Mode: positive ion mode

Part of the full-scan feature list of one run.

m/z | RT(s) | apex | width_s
480.417 | 930 | 1.9e1 | 5
167.987 | 930 | 1.8e1 | 6
215.117 | 930 | 1.6e1 | 5
514.498 | 930 | 1.6e1 | 5
653.624 | 930 | 1.5e1 | 6
592.529 | 931 | 6.7e1 | 5
565.515 | 931 | 3.9e1 | 5
664.615 | 931 | 3.9e1 | 13
579.529 | 931 | 3.4e1 | 9
621.571 | 931 | 3.1e1 | 4
614.504 | 931 | 2.8e1 | 6
535.469 | 931 | 2.8e1 | 5
449.255 | 931 | 2.4e1 | 4
765.412 | 931 | 2.2e1 | 9
714.644 | 931 | 2.1e1 | 4
684.588 | 931 | 2.1e1 | 10
629.527 | 931 | 2.0e1 | 5
144.985 | 931 | 5.6e1 | 3
636.589 | 931 | 5.1e1 | 4
588.506 | 931 | 5.0e1 | 4
622.579 | 931 | 4.8e1 | 4
646.577 | 931 | 4.8e1 | 16
662.605 | 931 | 4.5e1 | 14
542.520 | 931 | 2.8e1 | 7
671.564 | 931 | 2.1e1 | 4
575.484 | 932 | 3.0e1 | 4
927.163 | 932 | 2.8e1 | 4
659.586 | 932 | 2.2e1 | 9
620.565 | 932 | 5.6e1 | 10
496.440 | 932 | 3.3e1 | 4
617.543 | 932 | 2.6e1 | 6
704.649 | 932 | 2.3e1 | 8
689.627 | 932 | 2.1e1 | 5
716.633 | 932 | 2.0e1 | 4
457.293 | 932 | 1.6e1 | 4
241.877 | 932 | 1.6e1 | 3
484.460 | 933 | 2.7e1 | 4
506.431 | 933 | 2.6e1 | 6
138.979 | 933 | 2.5e1 | 7
580.536 | 933 | 7.0e1 | 8
592.542 | 933 | 6.6e1 | 4
512.492 | 933 | 4.2e1 | 6
498.468 | 933 | 3.7e1 | 5
678.636 | 933 | 3.4e1 | 3
561.480 | 933 | 2.3e1 | 4
603.508 | 933 | 2.3e1 | 3
626.497 | 933 | 1.9e1 | 5
632.563 | 934 | 6.0e1 | 5
574.489 | 934 | 4.7e1 | 16
658.569 | 934 | 4.1e1 | 9
660.578 | 934 | 4.1e1 | 5
579.519 | 934 | 3.5e1 | 3
539.497 | 934 | 3.0e1 | 6
673.590 | 934 | 2.3e1 | 3
513.480 | 934 | 1.6e1 | 6
568.537 | 934 | 5.7e1 | 11
593.231 | 934 | 3.9e1 | 5
652.609 | 934 | 3.7e1 | 4
591.517 | 934 | 3.4e1 | 9
639.602 | 934 | 2.7e1 | 4
511.462 | 934 | 2.2e1 | 4
710.627 | 934 | 2.1e1 | 4
664.621 | 935 | 4.5e1 | 5
223.981 | 935 | 4.3e1 | 8
523.477 | 935 | 3.1e1 | 4
615.496 | 935 | 2.1e1 | 6
158.961 | 935 | 2.1e1 | 5
536.479 | 935 | 6.8e1 | 28
526.499 | 935 | 4.7e1 | 11
616.523 | 935 | 4.2e1 | 9
383.253 | 935 | 3.8e1 | 4
474.283 | 935 | 2.9e1 | 4
509.451 | 935 | 2.0e1 | 5
144.983 | 936 | 5.7e1 | 12
548.482 | 936 | 5.2e1 | 3
600.491 | 936 | 3.2e1 | 9
313.259 | 936 | 2.7e1 | 5
467.246 | 936 | 2.0e1 | 3
696.580 | 936 | 1.8e1 | 5
728.639 | 936 | 1.4e1 | 9
648.585 | 936 | 5.0e1 | 5
223.986 | 936 | 3.7e1 | 14
427.257 | 936 | 2.3e1 | 5
494.440 | 936 | 2.3e1 | 5
507.228 | 937 | 5.0e1 | 4
638.596 | 937 | 4.5e1 | 4
633.368 | 937 | 4.3e1 | 5
615.345 | 937 | 3.2e1 | 5
541.509 | 937 | 3.1e1 | 7
618.545 | 937 | 6.1e1 | 3
512.478 | 937 | 4.3e1 | 6
674.600 | 937 | 3.7e1 | 8
609.552 | 937 | 3.5e1 | 7
603.524 | 937 | 3.0e1 | 6
540.514 | 938 | 6.2e1 | 7
554.522 | 938 | 6.0e1 | 21
567.523 | 938 | 4.2e1 | 11
645.570 | 938 | 2.7e1 | 5
506.444 | 938 | 2.5e1 | 9
138.983 | 938 | 2.4e1 | 11
765.402 | 938 | 1.8e1 | 4
632.551 | 938 | 5.3e1 | 9
582.553 | 938 | 5.2e1 | 5
658.572 | 938 | 4.1e1 | 2
581.523 | 938 | 2.9e1 | 4
668.649 | 938 | 2.2e1 | 7
453.762 | 938 | 2.0e1 | 6
544.443 | 938 | 1.8e1 | 4
114.016 | 938 | 1.6e1 | 12
100.963 | 938 | 1.4e1 | 8
635.579 | 939 | 4.2e1 | 4
619.548 | 939 | 3.4e1 | 8
586.499 | 939 | 3.3e1 | 6
115.967 | 939 | 2.2e1 | 9
167.988 | 939 | 1.4e1 | 3
381.209 | 939 | 1.4e1 | 3
524.483 | 939 | 6.1e1 | 4
337.258 | 939 | 3.2e1 | 9
688.609 | 939 | 3.1e1 | 20
645.548 | 939 | 2.3e1 | 3
548.473 | 940 | 5.8e1 | 6
596.574 | 940 | 5.2e1 | 3
614.523 | 940 | 4.3e1 | 10
338.321 | 940 | 5.0e1 | 7
647.583 | 940 | 2.6e1 | 6
651.604 | 940 | 2.3e1 | 3
229.133 | 940 | 1.4e1 | 3
636.585 | 941 | 6.2e1 | 9
630.550 | 941 | 4.9e1 | 9
676.619 | 941 | 4.3e1 | 20
644.565 | 941 | 4.2e1 | 10
512.487 | 941 | 3.8e1 | 4
577.502 | 941 | 3.2e1 | 5
617.382 | 941 | 2.8e1 | 10
670.569 | 941 | 2.5e1 | 15
538.496 | 941 | 7.7e1 | 23
616.530 | 941 | 6.2e1 | 6
507.234 | 941 | 4.4e1 | 10
937.508 | 941 | 3.3e1 | 9
528.504 | 941 | 2.5e1 | 4
284.895 | 941 | 2.4e1 | 5
243.877 | 942 | 5.3e1 | 10
702.623 | 942 | 3.2e1 | 10
494.432 | 942 | 2.8e1 | 4
639.610 | 942 | 2.1e1 | 6
673.603 | 942 | 2.1e1 | 6
590.516 | 942 | 7.6e1 | 17
610.585 | 942 | 4.8e1 | 5
609.568 | 942 | 4.5e1 | 9
529.332 | 942 | 3.9e1 | 7
672.581 | 942 | 3.7e1 | 6
520.454 | 942 | 3.5e1 | 3
498.461 | 942 | 3.5e1 | 8
506.429 | 942 | 2.7e1 | 8
591.527 | 943 | 3.6e1 | 6
496.449 | 943 | 3.5e1 | 9
635.580 | 943 | 3.4e1 | 5
544.434 | 943 | 2.1e1 | 3
597.442 | 943 | 1.5e1 | 4
624.588 | 943 | 5.5e1 | 6
577.515 | 943 | 4.2e1 | 12
593.544 | 943 | 3.8e1 | 8
142.991 | 943 | 2.6e1 | 6
698.593 | 943 | 2.6e1 | 3
839.420 | 943 | 1.7e1 | 4
182.191 | 943 | 1.6e1 | 4
610.574 | 944 | 6.4e1 | 10
652.607 | 944 | 5.2e1 | 4
549.484 | 944 | 3.5e1 | 10
537.471 | 944 | 3.5e1 | 3
140.964 | 944 | 1.7e1 | 3
552.506 | 944 | 8.1e1 | 10
636.595 | 944 | 5.5e1 | 9
182.965 | 944 | 4.7e1 | 4
674.606 | 944 | 4.3e1 | 3
617.534 | 944 | 3.4e1 | 9
633.561 | 944 | 3.2e1 | 4
480.416 | 944 | 2.6e1 | 5
619.538 | 945 | 3.9e1 | 5
586.490 | 945 | 3.2e1 | 6
670.559 | 945 | 2.6e1 | 5
712.617 | 945 | 2.2e1 | 3
689.621 | 945 | 2.2e1 | 4
550.493 | 945 | 8.1e1 | 24
365.247 | 945 | 7.5e1 | 7
143.960 | 945 | 6.4e1 | 5
524.485 | 945 | 5.8e1 | 3
692.636 | 945 | 2.9e1 | 6
615.517 | 945 | 2.5e1 | 12
313.258 | 945 | 1.5e1 | 5
522.465 | 946 | 6.0e1 | 20
676.610 | 946 | 5.7e1 | 5
574.491 | 946 | 5.3e1 | 7
510.477 | 946 | 4.6e1 | 6
605.529 | 946 | 4.5e1 | 2
603.522 | 946 | 3.6e1 | 5
666.624 | 946 | 3.4e1 | 3
684.584 | 946 | 2.7e1 | 10
547.462 | 946 | 2.6e1 | 8
587.478 | 946 | 2.2e1 | 4
505.405 | 946 | 1.5e1 | 4
554.528 | 946 | 6.0e1 | 5
646.574 | 946 | 5.8e1 | 19
595.556 | 946 | 4.2e1 | 7
577.506 | 946 | 4.2e1 | 4
629.537 | 946 | 2.5e1 | 7
468.422 | 946 | 1.7e1 | 5
103.960 | 946 | 1.7e1 | 4
719.618 | 946 | 1.6e1 | 5
568.535 | 947 | 6.7e1 | 8
621.557 | 947 | 3.9e1 | 5
603.513 | 947 | 3.5e1 | 7
186.976 | 947 | 3.1e1 | 5
165.989 | 947 | 2.6e1 | 7
399.193 | 947 | 2.5e1 | 4
518.437 | 947 | 2.4e1 | 5
813.437 | 947 | 2.3e1 | 4
783.494 | 947 | 2.1e1 | 4
553.363 | 947 | 1.9e1 | 4
582.542 | 947 | 5.0e1 | 5
975.489 | 947 | 3.1e1 | 3
515.317 | 947 | 2.2e1 | 6
562.495 | 948 | 7.2e1 | 8
354.176 | 948 | 6.2e1 | 5
623.580 | 948 | 4.5e1 | 21
621.568 | 948 | 4.3e1 | 10
223.982 | 948 | 3.6e1 | 10
406.311 | 948 | 3.5e1 | 6
720.671 | 948 | 1.9e1 | 3
521.445 | 948 | 1.8e1 | 7
641.535 | 948 | 1.6e1 | 4
554.521 | 948 | 8.0e1 | 10
688.604 | 948 | 4.2e1 | 7
546.459 | 948 | 4.1e1 | 16
700.607 | 948 | 3.6e1 | 10
528.513 | 948 | 3.5e1 | 6
145.956 | 948 | 3.3e1 | 17
146.981 | 948 | 3.0e1 | 12
480.359 | 948 | 2.2e1 | 3
616.537 | 949 | 6.3e1 | 7
630.549 | 949 | 5.7e1 | 10
581.536 | 949 | 4.7e1 | 3
529.338 | 949 | 3.9e1 | 6
617.524 | 949 | 3.6e1 | 8
494.438 | 949 | 2.4e1 | 4
103.963 | 949 | 2.2e1 | 9
145.950 | 949 | 2.1e1 | 6
632.561 | 949 | 6.3e1 | 6
644.554 | 949 | 4.9e1 | 11
625.600 | 949 | 2.7e1 | 8
142.994 | 949 | 2.1e1 | 8
592.541 | 950 | 7.7e1 | 3
562.488 | 950 | 6.9e1 | 11
522.471 | 950 | 6.3e1 | 4
588.507 | 950 | 5.9e1 | 13
607.547 | 950 | 4.8e1 | 14
182.961 | 950 | 4.5e1 | 12
658.570 | 950 | 4.3e1 | 16
688.613 | 950 | 3.9e1 | 3
614.509 | 950 | 3.4e1 | 5
338.318 | 950 | 3.3e1 | 5
673.574 | 950 | 2.2e1 | 4
714.630 | 950 | 1.9e1 | 7
694.676 | 950 | 1.4e1 | 3
538.493 | 950 | 7.8e1 | 18
101.075 | 950 | 7.8e1 | 50
600.508 | 950 | 4.8e1 | 3
656.560 | 950 | 3.4e1 | 7
523.465 | 950 | 2.4e1 | 4
513.483 | 950 | 1.9e1 | 7
158.967 | 950 | 1.7e1 | 5
101.014 | 950 | 1.5e1 | 4
540.507 | 951 | 6.4e1 | 13
616.531 | 951 | 5.7e1 | 8
579.517 | 951 | 5.2e1 | 6
539.498 | 951 | 4.7e1 | 4
574.486 | 951 | 4.4e1 | 4
692.651 | 951 | 3.5e1 | 5
631.544 | 951 | 3.3e1 | 8
730.662 | 951 | 2.6e1 | 3
701.610 | 951 | 2.0e1 | 7
571.433 | 951 | 1.9e1 | 3
472.459 | 951 | 1.8e1 | 7
690.638 | 951 | 3.4e1 | 4
482.437 | 951 | 2.6e1 | 5
597.574 | 951 | 2.5e1 | 4
442.294 | 951 | 2.1e1 | 3
740.658 | 951 | 1.9e1 | 3
102.132 | 951 | 1.5e1 | 5
550.491 | 952 | 7.9e1 | 36
485.309 | 952 | 5.1e1 | 4
522.462 | 952 | 4.7e1 | 8
572.463 | 952 | 3.2e1 | 7
694.638 | 952 | 2.5e1 | 4
529.332 | 952 | 2.1e1 | 6
616.341 | 952 | 1.4e1 | 6
592.529 | 952 | 8.3e1 | 3
670.571 | 952 | 3.9e1 | 8
686.601 | 952 | 3.4e1 | 16
680.652 | 952 | 2.7e1 | 4
627.503 | 952 | 2.6e1 | 5
273.154 | 952 | 2.1e1 | 5
693.638 | 952 | 2.0e1 | 7
185.111 | 952 | 1.4e1 | 7
548.476 | 953 | 5.9e1 | 24
638.606 | 953 | 5.4e1 | 4
610.567 | 953 | 5.2e1 | 6
588.502 | 953 | 5.2e1 | 3
591.524 | 953 | 4.9e1 | 16
647.575 | 953 | 4.2e1 | 3
560.484 | 953 | 4.2e1 | 3
600.371 | 953 | 3.3e1 | 8
698.605 | 953 | 2.5e1 | 9
427.289 | 953 | 2.2e1 | 5
765.406 | 953 | 2.1e1 | 6
485.314 | 953 | 5.7e1 | 5
380.192 | 953 | 5.1e1 | 3
534.467 | 953 | 4.5e1 | 22
600.497 | 953 | 4.2e1 | 3
652.624 | 953 | 3.9e1 | 5
575.499 | 953 | 3.3e1 | 7
679.640 | 953 | 3.0e1 | 12
653.613 | 953 | 2.7e1 | 5
707.649 | 953 | 1.7e1 | 5
650.603 | 954 | 6.7e1 | 18
143.963 | 954 | 6.3e1 | 22
629.521 | 954 | 2.7e1 | 6
484.457 | 954 | 2.5e1 | 7
100.019 | 954 | 2.1e1 | 5
455.280 | 954 | 1.8e1 | 5
767.419 | 954 | 1.8e1 | 4
644.564 | 954 | 4.7e1 | 5
656.549 | 954 | 4.3e1 | 6
704.643 | 954 | 4.0e1 | 21
525.476 | 954 | 2.7e1 | 5
574.494 | 955 | 5.5e1 | 6
660.589 | 955 | 5.4e1 | 6
140.996 | 955 | 4.2e1 | 6
680.634 | 955 | 3.5e1 | 4
112.521 | 955 | 3.0e1 | 15
782.513 | 955 | 2.9e1 | 7
544.444 | 955 | 2.5e1 | 4
115.969 | 955 | 1.7e1 | 9
576.498 | 955 | 7.5e1 | 13
638.597 | 955 | 6.1e1 | 4
605.538 | 955 | 4.6e1 | 4
672.596 | 955 | 3.2e1 | 8
569.535 | 955 | 3.0e1 | 4
338.321 | 955 | 3.0e1 | 6
556.423 | 955 | 1.5e1 | 4
530.440 | 955 | 1.4e1 | 4
441.289 | 956 | 8.0e1 | 6
814.448 | 956 | 4.5e1 | 5
510.471 | 956 | 4.1e1 | 6
499.474 | 956 | 1.8e1 | 5
695.650 | 956 | 1.5e1 | 2
149.026 | 956 | 1.5e1 | 6
678.619 | 956 | 4.4e1 | 11
523.326 | 956 | 2.8e1 | 4
556.530 | 956 | 2.8e1 | 9
714.624 | 956 | 2.7e1 | 4
146.982 | 956 | 2.6e1 | 4
506.444 | 956 | 2.1e1 | 5
698.585 | 956 | 2.0e1 | 4
522.470 | 957 | 4.6e1 | 6
665.605 | 957 | 4.2e1 | 6
603.522 | 957 | 4.2e1 | 4
716.644 | 957 | 2.8e1 | 9
442.284 | 957 | 2.3e1 | 6
497.455 | 957 | 1.8e1 | 3
813.432 | 957 | 6.5e1 | 3
692.651 | 957 | 3.9e1 | 5
498.466 | 957 | 3.6e1 | 7
718.657 | 957 | 2.6e1 | 5
730.642 | 957 | 2.2e1 | 7
602.516 | 958 | 6.4e1 | 3
610.575 | 958 | 6.2e1 | 9
676.611 | 958 | 5.5e1 | 5
522.470 | 958 | 4.6e1 | 6
583.552 | 958 | 3.1e1 | 11
647.591 | 958 | 2.8e1 | 3
527.491 | 958 | 2.0e1 | 7
667.666 | 958 | 1.8e1 | 7
740.635 | 958 | 1.4e1 | 4
536.470 | 958 | 6.1e1 | 5
650.608 | 958 | 5.3e1 | 3
593.533 | 958 | 5.2e1 | 4
676.623 | 958 | 4.8e1 | 9
565.507 | 958 | 4.6e1 | 9
607.538 | 958 | 4.2e1 | 7
672.589 | 958 | 3.8e1 | 4
561.470 | 958 | 2.4e1 | 5
229.131 | 958 | 2.1e1 | 5
142.992 | 958 | 1.9e1 | 3
158.965 | 958 | 1.7e1 | 5
618.544 | 959 | 7.4e1 | 27
633.374 | 959 | 5.3e1 | 6
223.985 | 959 | 3.0e1 | 6
558.449 | 959 | 2.6e1 | 5
602.371 | 959 | 2.3e1 | 4
